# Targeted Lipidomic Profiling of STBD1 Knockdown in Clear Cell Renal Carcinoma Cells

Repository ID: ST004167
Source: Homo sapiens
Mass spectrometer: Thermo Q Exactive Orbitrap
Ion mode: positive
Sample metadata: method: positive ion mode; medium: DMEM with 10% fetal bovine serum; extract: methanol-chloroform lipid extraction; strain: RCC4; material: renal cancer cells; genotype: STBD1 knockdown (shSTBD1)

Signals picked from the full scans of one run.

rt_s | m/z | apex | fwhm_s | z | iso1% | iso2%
843 | 330.264 | 2.7e4 | 10 | - | - | -
843 | 465.453 | 2.6e4 | 15 | - | - | -
843 | 221.154 | 2.5e4 | 30 | - | - | -
843 | 344.316 | 2.5e4 | 18 | - | - | -
843 | 261.221 | 2.4e4 | 20 | - | - | -
843 | 271.154 | 2.4e4 | 13 | - | - | -
843 | 787.789 | 2.2e4 | 26 | - | - | -
844 | 811.786 | 1.6e5 | 104 | - | - | -
844 | 217.105 | 4.5e4 | 81 | - | - | -
844 | 863.877 | 3.6e4 | 31 | 1 | 50 | -
844 | 792.814 | 3.3e4 | 35 | - | - | -
844 | 908.261 | 2.3e4 | 30 | - | - | -
847 | 690.582 | 9.0e4 | 7 | - | - | -
847 | 695.539 | 4.1e4 | 7 | - | - | -
851 | 847.896 | 2.6e4 | 7 | - | - | -
854 | 536.439 | 3.3e4 | 8 | - | - | -
859 | 960.785 | 2.3e5 | 8 | 1 | 63 | -
859 | 700.659 | 2.2e5 | 8 | 1 | 49 | -
859 | 678.677 | 1.7e5 | 8 | 1 | 48 | 16
859 | 608.636 | 3.3e4 | 7 | - | - | -
861 | 864.728 | 1.9e5 | 7 | 1 | 54 | -
861 | 719.776 | 1.5e5 | 7 | 1 | 55 | -
861 | 842.746 | 9.0e4 | 7 | 1 | 56 | -
861 | 938.804 | 6.2e4 | 7 | - | - | -
861 | 593.672 | 4.7e4 | 8 | - | - | -
862 | 817.612 | 1.0e5 | 7 | 1 | 60 | -
864 | 986.801 | 2.3e5 | 7 | 1 | 65 | 23
864 | 690.617 | 1.1e5 | 8 | 1 | 45 | -
864 | 964.820 | 6.6e4 | 7 | 1 | 52 | -
864 | 982.785 | 3.5e4 | 10 | 1 | 69 | -
869 | 564.609 | 8.0e4 | 8 | 1 | 41 | -
869 | 453.168 | 3.7e4 | 68 | 1 | 22 | -
871 | 686.643 | 4.0e5 | 8 | 1 | 47 | -
871 | 664.661 | 1.6e5 | 8 | 1 | 42 | -
871 | 646.651 | 1.5e5 | 8 | 1 | 47 | -
874 | 579.619 | 1.8e5 | 7 | 1 | 34 | -
874 | 369.352 | 4.9e4 | 8 | - | - | -
874 | 701.411 | 2.5e4 | 42 | - | - | -
874 | 272.944 | 2.5e4 | 73 | - | - | -
874 | 712.489 | 2.2e4 | 32 | - | - | -
876 | 1095.325 | 5.0e5 | 6 | 1 | 109 | 106
876 | 226.951 | 2.2e5 | 211 | - | - | -
876 | 503.978 | 1.6e5 | 7 | 2 | 53 | -
876 | 216.923 | 1.5e5 | 105 | - | - | -
876 | 424.897 | 5.3e4 | 100 | - | - | -
876 | 399.309 | 3.8e4 | 109 | - | - | -
876 | 243.942 | 3.3e4 | 161 | - | - | -
876 | 858.731 | 3.0e4 | 15 | 1 | 39 | -
876 | 291.195 | 2.8e4 | 16 | - | - | -
876 | 687.569 | 2.4e4 | 6 | - | - | -
876 | 242.925 | 2.4e4 | 13 | - | - | -
877 | 352.898 | 6.6e4 | 145 | - | - | -
877 | 430.914 | 6.5e4 | 130 | - | - | -
877 | 250.178 | 5.2e4 | 171 | - | - | -
877 | 443.335 | 2.7e4 | 74 | - | - | -
877 | 412.854 | 2.6e4 | 101 | - | - | -
877 | 280.890 | 2.4e4 | 112 | - | - | -
879 | 701.606 | 1.8e5 | 8 | 1 | 51 | 12
879 | 717.581 | 4.3e4 | 8 | - | - | -
881 | 727.622 | 1.7e5 | 8 | 1 | 48 | -
881 | 722.667 | 4.0e4 | 8 | - | - | -
881 | 633.580 | 3.3e4 | 12 | - | - | -
882 | 675.591 | 4.4e4 | 7 | - | - | -
884 | 578.625 | 1.3e5 | 7 | - | - | -
884 | 605.552 | 3.5e4 | 15 | 1 | 39 | -
886 | 988.817 | 6.6e4 | 7 | - | - | -
886 | 765.616 | 3.5e4 | 7 | - | - | -
887 | 777.745 | 1.8e5 | 7 | 1 | 54 | -
887 | 874.727 | 7.3e4 | 18 | 1 | 56 | 18
889 | 688.658 | 6.4e4 | 5 | - | - | -
889 | 666.677 | 6.2e4 | 7 | - | - | -
889 | 690.786 | 6.0e4 | 7 | - | - | -
889 | 926.759 | 5.1e4 | 20 | 1 | 59 | -
889 | 922.725 | 2.8e4 | 20 | 1 | 92 | -
891 | 636.667 | 2.0e5 | 7 | 1 | 50 | -
891 | 900.743 | 1.9e5 | 20 | 1 | 58 | 19
891 | 658.648 | 9.9e4 | 7 | - | - | -
894 | 858.696 | 1.2e5 | 10 | 1 | 59 | 21
894 | 882.735 | 1.0e5 | 7 | - | - | -
894 | 903.663 | 6.4e4 | 7 | - | - | -
894 | 902.658 | 4.2e4 | 7 | - | - | -
894 | 880.678 | 4.1e4 | 10 | - | - | -
895 | 678.677 | 3.1e5 | 7 | 1 | 49 | -
895 | 660.666 | 3.0e5 | 7 | 1 | 50 | 12
895 | 616.652 | 9.6e4 | 7 | 1 | 44 | -
895 | 514.521 | 4.9e4 | 8 | 2 | 78 | -
895 | 692.599 | 4.7e4 | 7 | - | - | -
895 | 716.633 | 3.8e4 | 7 | - | - | -
895 | 1028.034 | 2.6e4 | 7 | - | - | -
899 | 1054.049 | 5.4e4 | 10 | 1 | 63 | -
900 | 527.529 | 1.3e5 | 7 | 2 | 65 | -
904 | 362.926 | 7.7e4 | 144 | - | - | -
904 | 984.799 | 5.2e4 | 7 | 1 | 68 | -
904 | 1030.821 | 5.1e4 | 10 | 1 | 61 | -
904 | 488.873 | 3.6e4 | 144 | - | - | -
904 | 1014.833 | 3.6e4 | 7 | - | - | -
904 | 294.939 | 2.7e4 | 148 | - | - | -
904 | 688.521 | 2.7e4 | 51 | - | - | -
905 | 1170.345 | 4.7e5 | 6 | 1 | 100 | 65
905 | 579.619 | 4.2e5 | 6 | - | - | -
905 | 1169.344 | 3.8e5 | 6 | - | - | -
905 | 294.952 | 1.3e5 | 189 | - | - | -
905 | 413.267 | 1.1e5 | 166 | - | - | -
905 | 220.935 | 4.4e4 | 207 | - | - | -
905 | 547.473 | 4.2e4 | 11 | - | - | -
905 | 414.868 | 3.9e4 | 129 | - | - | -
905 | 385.294 | 3.8e4 | 180 | - | - | -
905 | 1010.816 | 3.5e4 | 8 | 1 | 77 | -
905 | 557.446 | 2.5e4 | 58 | - | - | -
905 | 624.849 | 2.4e4 | 20 | - | - | -
905 | 305.157 | 2.3e4 | 21 | - | - | -
905 | 1390.975 | 2.3e4 | 6 | 1 | 97 | -
907 | 1399.967 | 3.5e4 | 13 | 1 | 66 | -
907 | 636.666 | 3.1e4 | 6 | - | - | -
907 | 1421.946 | 2.8e4 | 13 | 1 | 87 | -
909 | 702.674 | 1.6e5 | 7 | - | - | -
909 | 680.693 | 1.5e5 | 7 | 1 | 55 | -
909 | 510.010 | 1.4e5 | 8 | 2 | 61 | -
909 | 1019.012 | 3.5e4 | 7 | - | - | -
910 | 1416.991 | 2.7e4 | 10 | 1 | 108 | -
912 | 1447.964 | 4.4e4 | 12 | 1 | 93 | 48
912 | 1443.008 | 4.4e4 | 12 | 1 | 91 | -
912 | 1426.985 | 3.9e4 | 12 | 1 | 56 | -
914 | 898.717 | 3.0e4 | 12 | - | - | -
915 | 1474.982 | 4.2e4 | 10 | 1 | 42 | -
917 | 1469.024 | 4.4e4 | 11 | 1 | 92 | 39
917 | 1496.962 | 2.4e4 | 23 | 1 | 54 | -
919 | 729.637 | 1.9e5 | 10 | 1 | 47 | -
919 | 745.610 | 2.9e4 | 7 | - | - | -
920 | 755.653 | 1.2e5 | 7 | - | - | -
922 | 877.784 | 5.4e4 | 13 | - | - | -
924 | 921.744 | 1.0e5 | 7 | - | - | -
924 | 414.270 | 3.0e4 | 166 | - | - | -
924 | 346.881 | 3.0e4 | 20 | - | - | -
924 | 328.321 | 2.3e4 | 18 | - | - | -
925 | 907.729 | 6.4e5 | 7 | 1 | 66 | -
925 | 901.647 | 4.3e5 | 7 | 1 | 64 | 33
925 | 922.766 | 2.8e5 | 5 | - | - | -
925 | 606.655 | 1.8e5 | 10 | - | - | -
925 | 577.425 | 8.4e4 | 7 | - | - | -
925 | 239.225 | 5.8e4 | 186 | - | - | -
925 | 218.920 | 5.4e4 | 110 | - | - | -
925 | 1054.049 | 3.7e4 | 8 | - | - | -
925 | 685.204 | 3.4e4 | 25 | - | - | -
925 | 388.254 | 3.3e4 | 11 | - | - | -
925 | 498.901 | 3.2e4 | 18 | - | - | -
925 | 328.256 | 2.9e4 | 52 | - | - | -
925 | 469.393 | 2.8e4 | 57 | - | - | -
925 | 221.190 | 2.7e4 | 24 | - | - | -
925 | 354.894 | 2.7e4 | 13 | - | - | -
925 | 281.211 | 2.6e4 | 75 | - | - | -
925 | 258.098 | 2.3e4 | 47 | - | - | -
925 | 478.844 | 2.3e4 | 36 | - | - | -
925 | 341.268 | 2.2e4 | 227 | - | - | -
927 | 1243.363 | 3.2e5 | 7 | 1 | 100 | 102
927 | 740.676 | 1.9e5 | 7 | 1 | 52 | -
927 | 745.632 | 1.9e5 | 7 | - | - | -
927 | 235.206 | 6.6e4 | 85 | - | - | -
927 | 928.774 | 5.9e4 | 15 | 1 | 78 | -
927 | 1445.942 | 5.1e4 | 8 | 1 | 102 | -
927 | 441.299 | 4.2e4 | 8 | - | - | -
927 | 949.727 | 3.7e4 | 18 | - | - | -
927 | 372.347 | 3.2e4 | 20 | - | - | -
927 | 272.258 | 3.0e4 | 8 | - | - | -
927 | 1398.950 | 2.8e4 | 8 | - | - | -
927 | 918.754 | 2.8e4 | 10 | - | - | -
927 | 381.298 | 2.8e4 | 44 | - | - | -
927 | 280.264 | 2.7e4 | 47 | - | - | -
927 | 296.230 | 2.5e4 | 15 | - | - | -
927 | 310.236 | 2.5e4 | 86 | - | - | -
927 | 254.248 | 2.5e4 | 26 | - | - | -
927 | 279.093 | 2.4e4 | 20 | - | - | -
928 | 766.692 | 2.5e5 | 8 | 1 | 42 | -
928 | 771.648 | 1.8e5 | 7 | 1 | 49 | -
928 | 1423.963 | 9.8e4 | 11 | 1 | 87 | 52
928 | 1419.007 | 9.1e4 | 11 | 1 | 91 | -
928 | 547.472 | 4.0e4 | 13 | - | - | -
928 | 1375.965 | 2.7e4 | 7 | - | - | -
930 | 576.507 | 1.6e5 | 13 | - | - | -
930 | 1471.958 | 9.5e4 | 10 | 1 | 73 | -
930 | 1401.981 | 9.2e4 | 10 | - | - | -
930 | 573.488 | 6.5e4 | 12 | 1 | 47 | -
930 | 842.725 | 4.3e4 | 13 | 1 | 64 | -
930 | 1467.927 | 4.1e4 | 8 | 1 | 87 | 70
930 | 1553.906 | 2.8e4 | 7 | - | - | -
930 | 1551.902 | 2.5e4 | 7 | - | - | -
932 | 1445.023 | 2.0e5 | 12 | 1 | 90 | 42
932 | 1449.979 | 1.8e5 | 12 | 1 | 79 | 45
932 | 1427.996 | 1.7e5 | 10 | 1 | 93 | 47
932 | 797.664 | 1.5e5 | 12 | 1 | 47 | 17
932 | 792.708 | 1.4e5 | 12 | 1 | 52 | 18
932 | 1042.863 | 7.4e4 | 7 | 1 | 71 | -
932 | 1493.944 | 6.3e4 | 10 | 1 | 94 | -
932 | 528.536 | 4.8e4 | 7 | 2 | 83 | -
932 | 847.680 | 4.5e4 | 15 | - | - | -
932 | 902.756 | 3.7e4 | 16 | 1 | 84 | -
933 | 473.265 | 7.4e4 | 15 | 1 | 31 | -
933 | 1058.874 | 4.5e4 | 15 | 1 | 71 | -
933 | 641.512 | 3.8e4 | 11 | 1 | 44 | -
933 | 1012.832 | 3.6e4 | 7 | - | - | -
933 | 1032.858 | 3.5e4 | 16 | 1 | 71 | -
933 | 1056.064 | 2.8e4 | 7 | 1 | 82 | -
935 | 694.614 | 2.8e5 | 7 | - | - | -
935 | 1471.039 | 1.9e5 | 11 | 1 | 99 | -
935 | 1454.013 | 1.8e5 | 10 | 1 | 73 | 38
935 | 1475.995 | 1.6e5 | 10 | 1 | 91 | 46
935 | 1497.975 | 9.9e4 | 10 | 1 | 75 | -
935 | 599.504 | 8.7e4 | 10 | 1 | 37 | -
935 | 1519.960 | 6.9e4 | 10 | 1 | 101 | -
935 | 1068.879 | 6.4e4 | 7 | 1 | 65 | -
935 | 1474.047 | 2.4e4 | 8 | - | - | -
937 | 728.619 | 2.2e5 | 6 | 1 | 56 | -
937 | 723.664 | 1.1e5 | 5 | - | - | -
937 | 975.743 | 8.8e4 | 6 | - | - | -
937 | 970.787 | 6.9e4 | 8 | - | - | -
937 | 744.592 | 6.6e4 | 6 | - | - | -
937 | 385.348 | 4.5e4 | 8 | - | - | -
937 | 1094.894 | 3.0e4 | 6 | - | - | -
938 | 818.724 | 1.5e5 | 15 | 1 | 64 | 20
938 | 823.679 | 1.4e5 | 11 | 1 | 64 | 20
938 | 519.531 | 6.0e4 | 8 | 2 | 76 | -
938 | 625.520 | 3.1e4 | 16 | - | - | -
938 | 839.654 | 2.8e4 | 8 | - | - | -
940 | 849.695 | 1.3e5 | 19 | 1 | 57 | -
940 | 873.695 | 1.1e5 | 7 | - | - | -
940 | 1434.026 | 3.3e4 | 14 | - | - | -
940 | 865.669 | 2.5e4 | 13 | - | - | -
940 | 1415.997 | 2.4e4 | 7 | - | - | -
941 | 899.711 | 2.2e5 | 7 | 1 | 66 | -
941 | 894.755 | 2.0e5 | 8 | 1 | 67 | -
941 | 868.740 | 1.1e5 | 5 | 1 | 75 | -
941 | 915.685 | 3.9e4 | 5 | - | - | -
941 | 1463.997 | 3.8e4 | 10 | 1 | 113 | -
941 | 1497.055 | 3.6e4 | 13 | 1 | 89 | 47
941 | 754.692 | 3.6e4 | 10 | - | - | -
941 | 1437.979 | 3.2e4 | 10 | 1 | 85 | -
941 | 1485.972 | 3.1e4 | 11 | 1 | 74 | -
941 | 1001.023 | 2.7e4 | 18 | - | - | -
941 | 941.701 | 2.7e4 | 7 | - | - | -
941 | 1507.956 | 2.3e4 | 13 | - | - | -
943 | 1304.368 | 6.8e5 | 5 | 1 | 102 | 82
943 | 1303.367 | 5.1e5 | 5 | - | - | -
943 | 1317.382 | 2.9e5 | 5 | 1 | 118 | -
943 | 925.726 | 1.4e5 | 8 | 1 | 50 | -
943 | 369.352 | 1.3e5 | 13 | 1 | 28 | -
943 | 780.708 | 9.6e4 | 8 | 1 | 61 | -
943 | 785.663 | 9.1e4 | 10 | 1 | 57 | -
943 | 1460.043 | 4.2e4 | 10 | - | - | -
943 | 1442.013 | 4.1e4 | 11 | 1 | 83 | -
943 | 206.894 | 2.7e4 | 69 | - | - | -
943 | 313.201 | 2.2e4 | 34 | - | - | -
945 | 920.771 | 1.6e5 | 8 | 1 | 63 | -
945 | 801.854 | 1.1e5 | 11 | - | - | -
945 | 806.724 | 9.5e4 | 11 | 1 | 49 | -
945 | 811.679 | 7.1e4 | 13 | 1 | 53 | -
945 | 245.138 | 3.6e4 | 39 | - | - | -
946 | 946.787 | 1.5e5 | 8 | 1 | 70 | -
946 | 951.742 | 1.2e5 | 10 | 1 | 57 | -
946 | 424.363 | 6.1e4 | 54 | 1 | 30 | -
946 | 837.694 | 5.7e4 | 10 | 1 | 61 | -
946 | 1469.944 | 3.6e4 | 10 | 1 | 97 | -
946 | 731.714 | 2.7e4 | 36 | - | - | -
946 | 214.253 | 2.2e4 | 56 | - | - | -
946 | 887.711 | 2.2e4 | 10 | - | - | -
948 | 575.504 | 5.5e5 | 10 | 1 | 37 | -
948 | 1430.012 | 3.4e5 | 8 | 1 | 79 | 38
948 | 1451.994 | 3.0e5 | 10 | 1 | 83 | -
948 | 1473.973 | 1.3e5 | 10 | 1 | 93 | -
948 | 972.802 | 1.2e5 | 8 | 1 | 86 | -
948 | 1403.998 | 1.0e5 | 11 | 1 | 78 | 37
948 | 1425.978 | 9.8e4 | 10 | 1 | 79 | -
948 | 977.758 | 9.5e4 | 8 | 1 | 71 | -
948 | 1421.023 | 9.2e4 | 11 | 1 | 80 | 40
948 | 1447.959 | 4.8e4 | 10 | 1 | 75 | -
948 | 1377.983 | 2.8e4 | 6 | - | - | -
948 | 722.529 | 2.6e4 | 45 | - | - | -
948 | 340.348 | 2.3e4 | 11 | - | - | -
949 | 827.870 | 5.7e5 | 6 | 1 | 60 | 20
949 | 1456.028 | 3.3e5 | 10 | 1 | 79 | 39
949 | 1447.039 | 3.2e5 | 10 | 1 | 91 | 42
949 | 1499.990 | 1.5e5 | 11 | 1 | 88 | -
949 | 1495.958 | 9.5e4 | 10 | 1 | 85 | -
949 | 605.541 | 9.0e4 | 11 | - | - | -
949 | 459.249 | 4.1e4 | 52 | - | - | -
949 | 1580.936 | 3.8e4 | 11 | - | - | -
949 | 683.682 | 3.5e4 | 6 | - | - | -
949 | 1498.474 | 3.2e4 | 6 | - | - | -
949 | 442.401 | 2.6e4 | 8 | - | - | -
949 | 562.403 | 2.3e4 | 21 | - | - | -
949 | 227.164 | 2.3e4 | 31 | - | - | -
949 | 201.148 | 2.3e4 | 23 | - | - | -
951 | 870.755 | 3.8e5 | 13 | 1 | 71 | -
951 | 1473.054 | 3.6e5 | 10 | 1 | 92 | 41
951 | 875.710 | 3.1e5 | 6 | 1 | 60 | -
951 | 1478.010 | 3.0e5 | 10 | 1 | 90 | 50
951 | 844.740 | 1.5e5 | 19 | 1 | 60 | -
951 | 1521.974 | 9.1e4 | 11 | 1 | 90 | -
951 | 473.265 | 8.6e4 | 11 | - | - | -
951 | 832.739 | 8.3e4 | 11 | 1 | 52 | -
951 | 858.756 | 5.8e4 | 14 | 1 | 73 | -
951 | 891.685 | 5.1e4 | 14 | 1 | 78 | -
951 | 488.301 | 5.0e4 | 31 | - | - | -
951 | 443.421 | 2.5e4 | 24 | - | - | -
951 | 596.598 | 2.4e4 | 59 | - | - | -
953 | 757.669 | 8.7e4 | 6 | - | - | -
953 | 813.891 | 5.2e4 | 8 | - | - | -
953 | 863.710 | 5.0e4 | 10 | 1 | 47 | -
953 | 576.418 | 3.9e4 | 52 | - | - | -
953 | 502.374 | 2.5e4 | 72 | - | - | -
954 | 523.473 | 1.6e5 | 8 | 1 | 34 | -
954 | 810.755 | 1.4e5 | 5 | - | - | -
954 | 1048.913 | 1.2e5 | 6 | 1 | 68 | -
954 | 627.535 | 7.7e4 | 10 | 1 | 42 | -
954 | 850.786 | 7.3e4 | 6 | - | - | -
954 | 1030.901 | 7.0e4 | 6 | - | - | -
954 | 913.726 | 6.4e4 | 5 | - | - | -
954 | 283.190 | 5.8e4 | 57 | - | - | -
954 | 908.770 | 5.8e4 | 6 | - | - | -
954 | 215.128 | 3.6e4 | 87 | - | - | -
954 | 1505.024 | 2.8e4 | 11 | - | - | -
954 | 555.591 | 2.6e4 | 44 | - | - | -
954 | 272.258 | 2.3e4 | 32 | - | - | -
956 | 1070.894 | 2.6e5 | 8 | 1 | 67 | -
956 | 1096.910 | 2.5e5 | 10 | 1 | 70 | -
956 | 815.653 | 2.2e5 | 6 | 1 | 59 | -
956 | 878.818 | 1.5e5 | 6 | 1 | 57 | -
956 | 836.771 | 1.5e5 | 6 | 1 | 67 | -
956 | 864.800 | 1.4e5 | 6 | - | - | -
956 | 549.488 | 1.3e5 | 18 | 1 | 40 | -
956 | 789.854 | 1.2e5 | 6 | - | - | -
956 | 589.520 | 1.2e5 | 11 | 1 | 30 | -
956 | 1074.929 | 9.5e4 | 5 | - | - | -
956 | 521.457 | 7.0e4 | 6 | - | - | -
956 | 1483.041 | 5.4e4 | 18 | - | - | -
956 | 311.222 | 5.3e4 | 116 | - | - | -
956 | 298.246 | 4.9e4 | 113 | - | - | -
956 | 1499.067 | 4.6e4 | 13 | - | - | -
956 | 265.180 | 4.3e4 | 32 | - | - | -
956 | 891.821 | 3.5e4 | 6 | - | - | -
956 | 252.232 | 2.9e4 | 52 | - | - | -
956 | 292.227 | 2.8e4 | 18 | - | - | -
956 | 225.185 | 2.8e4 | 39 | - | - | -
956 | 254.248 | 2.6e4 | 10 | - | - | -
958 | 1379.386 | 4.7e5 | 5 | 1 | 81 | -
958 | 901.726 | 4.4e5 | 13 | 1 | 64 | -
958 | 1377.386 | 3.4e5 | 5 | - | - | -
958 | 841.669 | 1.8e5 | 6 | 1 | 56 | -
958 | 862.787 | 1.2e5 | 6 | 1 | 54 | -
958 | 998.816 | 9.0e4 | 10 | 1 | 63 | -
958 | 904.833 | 8.0e4 | 8 | 1 | 81 | -
958 | 917.700 | 6.9e4 | 20 | - | - | -
958 | 766.581 | 6.0e4 | 85 | - | - | -
958 | 1466.009 | 5.8e4 | 11 | 1 | 61 | -
958 | 1003.773 | 5.6e4 | 10 | 1 | 100 | -
958 | 283.175 | 5.6e4 | 54 | - | - | -
958 | 1444.027 | 5.3e4 | 8 | - | - | -
958 | 1462.058 | 4.5e4 | 13 | - | - | -
958 | 527.435 | 4.2e4 | 72 | - | - | -
958 | 1510.978 | 2.6e4 | 10 | - | - | -
958 | 297.206 | 2.6e4 | 39 | - | - | -
958 | 327.201 | 2.5e4 | 20 | - | - | -
958 | 342.309 | 2.3e4 | 70 | - | - | -
959 | 867.685 | 1.0e5 | 12 | - | - | -
959 | 454.233 | 8.4e4 | 194 | - | - | -
959 | 276.196 | 3.5e4 | 80 | - | - | -
959 | 309.206 | 3.5e4 | 34 | - | - | -
959 | 410.857 | 3.3e4 | 6 | - | - | -
959 | 503.320 | 3.2e4 | 41 | - | - | -
959 | 217.107 | 3.1e4 | 34 | - | - | -
959 | 547.473 | 3.1e4 | 8 | - | - | -
959 | 557.446 | 2.9e4 | 21 | - | - | -
961 | 536.577 | 3.0e4 | 51 | - | - | -
962 | 736.550 | 1.4e5 | 8 | 1 | 27 | -
962 | 384.347 | 1.1e5 | 60 | - | - | -
962 | 893.700 | 7.4e4 | 11 | - | - | -
962 | 930.848 | 7.1e4 | 8 | - | - | -
962 | 889.803 | 3.5e4 | 15 | - | - | -
962 | 702.537 | 3.4e4 | 15 | - | - | -
962 | 432.238 | 3.3e4 | 40 | - | - | -
962 | 540.535 | 3.2e4 | 50 | - | - | -
962 | 344.228 | 2.9e4 | 29 | - | - | -
962 | 573.488 | 2.5e4 | 7 | - | - | -
962 | 694.538 | 2.5e4 | 37 | - | - | -
964 | 1406.013 | 2.6e5 | 10 | 1 | 91 | 40
964 | 1423.039 | 2.2e5 | 10 | 1 | 97 | 41
964 | 1432.027 | 2.1e5 | 8 | 1 | 69 | 34
964 | 1427.994 | 2.1e5 | 8 | 1 | 82 | -
964 | 1449.054 | 2.0e5 | 10 | 1 | 86 | 47
964 | 910.787 | 1.8e5 | 7 | 1 | 75 | -
964 | 1454.010 | 1.4e5 | 12 | 1 | 80 | -
964 | 526.432 | 1.3e5 | 373 | - | - | -
964 | 338.093 | 1.2e5 | 82 | - | - | -
964 | 884.771 | 1.1e5 | 8 | 1 | 51 | -
964 | 964.833 | 9.4e4 | 10 | 1 | 82 | -
964 | 473.265 | 9.1e4 | 10 | - | - | -
964 | 516.333 | 7.7e4 | 36 | - | - | -
964 | 956.864 | 7.6e4 | 8 | 1 | 52 | -
964 | 916.832 | 7.2e4 | 10 | 1 | 39 | -
964 | 540.448 | 6.9e4 | 118 | - | - | -
964 | 915.743 | 6.9e4 | 11 | 1 | 92 | -
